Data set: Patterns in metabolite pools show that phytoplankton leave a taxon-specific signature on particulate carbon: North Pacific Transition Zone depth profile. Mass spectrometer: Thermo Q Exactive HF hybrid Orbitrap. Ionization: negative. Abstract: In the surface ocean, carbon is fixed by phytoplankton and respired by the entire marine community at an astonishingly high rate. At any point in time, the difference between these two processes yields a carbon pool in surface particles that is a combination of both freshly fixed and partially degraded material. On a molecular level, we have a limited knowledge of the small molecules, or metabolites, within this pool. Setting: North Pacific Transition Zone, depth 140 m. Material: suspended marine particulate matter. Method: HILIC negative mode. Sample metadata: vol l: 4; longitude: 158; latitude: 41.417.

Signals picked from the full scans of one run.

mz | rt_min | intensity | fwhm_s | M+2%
60.957 | 1.90 | 3.1e5 | 11 | -
138.019 | 1.90 | 1.1e5 | 5 | -
227.202 | 1.92 | 1.5e5 | 68 | -
95.979 | 1.92 | 1.3e5 | 10 | -
60.974 | 1.94 | 2.0e5 | 26 | -
163.076 | 1.95 | 3.3e5 | 7 | -
176.843 | 1.95 | 1.2e5 | 7 | -
158.911 | 1.97 | 3.1e5 | 7 | -
160.911 | 1.97 | 2.5e5 | 7 | -
214.081 | 1.97 | 6.8e4 | 13 | -
227.593 | 1.98 | 1.4e5 | 5 | -
61.005 | 1.98 | 1.3e5 | 5 | -
242.176 | 2.00 | 3.4e5 | 6 | -
91.029 | 2.00 | 1.8e5 | 10 | -
132.056 | 2.00 | 1.2e5 | 9 | -
99.019 | 2.01 | 1.0e5 | 9 | -
249.970 | 2.03 | 1.4e5 | 29 | -
226.054 | 2.03 | 1.3e5 | 41 | -
134.035 | 2.04 | 1.0e5 | 6 | -
112.985 | 2.06 | 3.4e5 | 5 | -
145.086 | 2.07 | 1.5e5 | 6 | -
104.042 | 2.07 | 1.2e5 | 11 | -
171.102 | 2.10 | 2.4e5 | 13 | -
250.037 | 2.10 | 1.1e5 | 6 | -
383.097 | 2.12 | 3.8e5 | 7 | -
116.906 | 2.12 | 2.2e5 | 8 | -
210.059 | 2.12 | 1.1e5 | 15 | -
130.930 | 2.15 | 9.8e4 | 24 | -
61.003 | 2.16 | 4.3e5 | 13 | -
181.087 | 2.16 | 2.8e5 | 7 | -
61.009 | 2.16 | 2.2e5 | 14 | -
167.053 | 2.16 | 1.2e5 | 6 | -
137.024 | 2.18 | 1.8e5 | 4 | -
100.039 | 2.18 | 1.7e5 | 16 | -
76.969 | 2.19 | 1.8e5 | 41 | -
129.055 | 2.19 | 1.7e5 | 24 | -
213.073 | 2.19 | 1.3e5 | 15 | -
158.008 | 2.19 | 1.3e5 | 30 | -
216.830 | 2.19 | 1.1e5 | 7 | -
203.869 | 2.21 | 2.9e5 | 12 | -
92.024 | 2.21 | 2.0e5 | 15 | -
81.045 | 2.21 | 1.6e5 | 15 | -
107.043 | 2.21 | 1.1e5 | 9 | -
149.000 | 2.24 | 3.2e5 | 4 | -
154.087 | 2.24 | 1.9e5 | 22 | -
107.035 | 2.25 | 4.1e5 | 7 | -
93.000 | 2.25 | 3.6e5 | 5 | -
227.587 | 2.25 | 2.2e5 | 56 | -
151.039 | 2.25 | 1.3e5 | 4 | -
130.040 | 2.25 | 1.3e5 | 7 | -
112.985 | 2.25 | 7.7e4 | 6 | -
74.990 | 2.27 | 2.7e5 | 4 | -
120.056 | 2.27 | 1.9e5 | 13 | -
72.992 | 2.27 | 1.6e5 | 12 | -
183.102 | 2.28 | 2.1e5 | 8 | -
158.911 | 2.28 | 1.4e5 | 5 | -
160.911 | 2.28 | 1.4e5 | 13 | -
131.070 | 2.30 | 3.2e5 | 4 | -
247.081 | 2.30 | 3.0e5 | 3 | -
157.086 | 2.30 | 2.0e5 | 13 | -
173.118 | 2.30 | 2.0e5 | 5 | -
171.066 | 2.30 | 1.9e5 | 5 | -
99.044 | 2.30 | 1.7e5 | 19 | -
125.060 | 2.30 | 1.4e5 | 13 | -
250.037 | 2.30 | 9.3e4 | 24 | -
143.071 | 2.31 | 2.4e5 | 6 | -
157.050 | 2.31 | 2.0e5 | 13 | -
139.006 | 2.31 | 1.7e5 | 9 | -
185.082 | 2.31 | 1.2e5 | 7 | -
170.996 | 2.33 | 4.5e5 | 66 | -
60.968 | 2.33 | 3.4e5 | 15 | -
61.027 | 2.33 | 3.3e5 | 12 | -
82.040 | 2.33 | 2.6e5 | 8 | -
102.055 | 2.33 | 1.4e5 | 56 | -
79.956 | 2.33 | 1.2e5 | 11 | -
96.959 | 2.34 | 1.6e5 | 11 | -
61.005 | 2.34 | 1.4e5 | 5 | -
75.993 | 2.38 | 1.5e5 | 30 | -
76.969 | 2.38 | 1.5e5 | 18 | -
213.073 | 2.38 | 1.1e5 | 8 | -
164.035 | 2.38 | 9.9e4 | 5 | -
130.930 | 2.38 | 8.3e4 | 5 | -
209.045 | 2.39 | 3.9e5 | 7 | -
125.899 | 2.39 | 2.4e5 | 29 | -
60.974 | 2.39 | 2.2e5 | 28 | -
256.086 | 2.39 | 2.0e5 | 21 | -
61.037 | 2.39 | 1.4e5 | 5 | -
90.970 | 2.39 | 1.3e5 | 15 | -
167.053 | 2.39 | 1.2e5 | 16 | -
132.984 | 2.39 | 1.0e5 | 13 | -
187.061 | 2.39 | 7.1e4 | 8 | -
76.990 | 2.41 | 1.8e5 | 13 | -
100.039 | 2.41 | 1.8e5 | 10 | -
89.023 | 2.42 | 1.7e5 | 54 | -
169.098 | 2.44 | 3.0e5 | 22 | -
140.965 | 2.44 | 1.2e5 | 9 | -
226.054 | 2.44 | 9.3e4 | 8 | -
61.003 | 2.45 | 4.0e5 | 8 | -
61.018 | 2.53 | 4.3e5 | 15 | -
124.051 | 2.53 | 1.9e5 | 17 | -
115.003 | 2.53 | 9.8e4 | 11 | -
81.045 | 2.54 | 1.6e5 | 15 | -
61.036 | 2.56 | 2.6e5 | 17 | -
91.029 | 2.57 | 3.0e5 | 10 | -
61.010 | 2.57 | 2.1e5 | 5 | -
88.003 | 2.62 | 1.4e5 | 33 | -
160.911 | 2.62 | 1.3e5 | 16 | -
72.992 | 2.62 | 1.3e5 | 7 | -
158.911 | 2.62 | 1.1e5 | 12 | -
171.066 | 2.62 | 9.4e4 | 13 | -
132.056 | 2.66 | 3.8e5 | 4 | -
120.056 | 2.66 | 2.8e5 | 8 | -
145.051 | 2.66 | 2.2e5 | 5 | -
148.051 | 2.66 | 1.4e5 | 5 | -
110.035 | 2.66 | 1.3e5 | 16 | -
82.960 | 2.66 | 1.3e5 | 15 | -
99.044 | 2.66 | 8.5e4 | 14 | -
82.029 | 2.68 | 1.8e5 | 36 | -
79.956 | 2.68 | 9.9e4 | 13 | -
302.035 | 2.68 | 8.7e4 | 6 | -
60.957 | 2.69 | 3.0e5 | 9 | -
112.985 | 2.69 | 1.1e5 | 8 | -
111.019 | 2.74 | 1.1e5 | 15 | -
60.974 | 2.77 | 2.1e5 | 46 | -
76.990 | 2.79 | 1.1e5 | 10 | -
61.005 | 2.80 | 2.0e5 | 22 | -
158.008 | 2.80 | 1.3e5 | 29 | -
213.073 | 2.80 | 1.2e5 | 35 | -
428.838 | 2.83 | 3.0e5 | 25 | -
129.091 | 2.83 | 1.5e5 | 25 | -
138.019 | 2.83 | 1.3e5 | 26 | -
132.056 | 2.85 | 2.9e5 | 5 | -
100.960 | 2.85 | 2.0e5 | 26 | -
130.930 | 2.85 | 1.4e5 | 20 | -
117.018 | 2.85 | 1.3e5 | 23 | -
60.957 | 2.89 | 3.7e5 | 60 | -
129.055 | 2.91 | 2.1e5 | 130 | -
61.018 | 2.92 | 3.4e5 | 5 | -
125.899 | 2.92 | 3.1e5 | 40 | -
158.911 | 2.92 | 1.1e5 | 10 | -
115.939 | 2.97 | 8.4e4 | 8 | -
60.979 | 2.98 | 2.1e5 | 12 | -
171.066 | 2.98 | 7.4e4 | 5 | -
89.023 | 3.01 | 1.4e5 | 15 | -
138.019 | 3.01 | 1.3e5 | 13 | -
111.019 | 3.01 | 1.0e5 | 6 | -
61.027 | 3.03 | 3.2e5 | 5 | -
81.045 | 3.03 | 1.4e5 | 19 | -
104.042 | 3.03 | 1.2e5 | 20 | -
562.875 | 3.03 | 1.1e5 | 8 | -
227.583 | 3.04 | 2.3e5 | 44 | -
78.918 | 3.04 | 1.7e5 | 99 | -
125.035 | 3.04 | 1.4e5 | 13 | -
64.000 | 3.04 | 1.3e5 | 12 | -
209.046 | 3.06 | 2.4e5 | 26 | -
60.968 | 3.09 | 2.6e5 | 11 | -
61.027 | 3.10 | 3.7e5 | 32 | -
143.071 | 3.10 | 1.3e5 | 31 | -
118.903 | 3.12 | 7.2e4 | 12 | -
80.011 | 3.13 | 1.3e5 | 38 | -
99.019 | 3.13 | 1.2e5 | 7 | -
112.998 | 3.15 | 1.6e5 | 92 | -
227.580 | 3.15 | 1.4e5 | 10 | -
129.091 | 3.15 | 1.4e5 | 11 | -
250.037 | 3.15 | 8.5e4 | 14 | -
381.204 | 3.16 | 2.4e5 | 42 | -
206.047 | 3.16 | 1.8e5 | 160 | -
60.973 | 3.18 | 1.4e5 | 9 | -
61.008 | 3.18 | 1.4e5 | 10 | -
216.831 | 3.18 | 1.2e5 | 18 | -
100.039 | 3.18 | 1.2e5 | 19 | -
61.005 | 3.21 | 1.8e5 | 7 | -
60.976 | 3.24 | 1.5e5 | 11 | -
140.010 | 3.26 | 1.2e5 | 13 | -
171.066 | 3.27 | 1.2e5 | 16 | -
205.867 | 3.29 | 3.5e5 | 41 | -
214.833 | 3.30 | 3.0e5 | 25 | -
130.930 | 3.30 | 1.6e5 | 25 | -
101.023 | 3.30 | 1.4e5 | 14 | -
127.896 | 3.30 | 1.1e5 | 13 | -
203.869 | 3.32 | 4.0e5 | 37 | -
426.839 | 3.32 | 3.2e5 | 18 | -
212.835 | 3.32 | 3.1e5 | 16 | -
117.928 | 3.32 | 8.3e4 | 6 | -
145.051 | 3.32 | 7.2e4 | 5 | -
560.877 | 3.33 | 2.9e5 | 11 | -
437.803 | 3.33 | 1.2e5 | 5 | -
140.965 | 3.33 | 9.9e4 | 8 | -
111.019 | 3.33 | 9.7e4 | 24 | -
157.050 | 3.36 | 1.7e5 | 52 | -
95.979 | 3.36 | 1.4e5 | 51 | -
158.911 | 3.36 | 1.2e5 | 22 | -
346.873 | 3.38 | 2.9e5 | 13 | -
72.992 | 3.44 | 1.4e5 | 7 | -
102.055 | 3.44 | 1.2e5 | 12 | -
151.039 | 3.44 | 8.9e4 | 13 | -
81.045 | 3.45 | 2.1e5 | 7 | -
293.177 | 3.45 | 8.8e4 | 12 | -
60.974 | 3.47 | 2.0e5 | 28 | -
196.910 | 3.47 | 1.7e5 | 7 | -
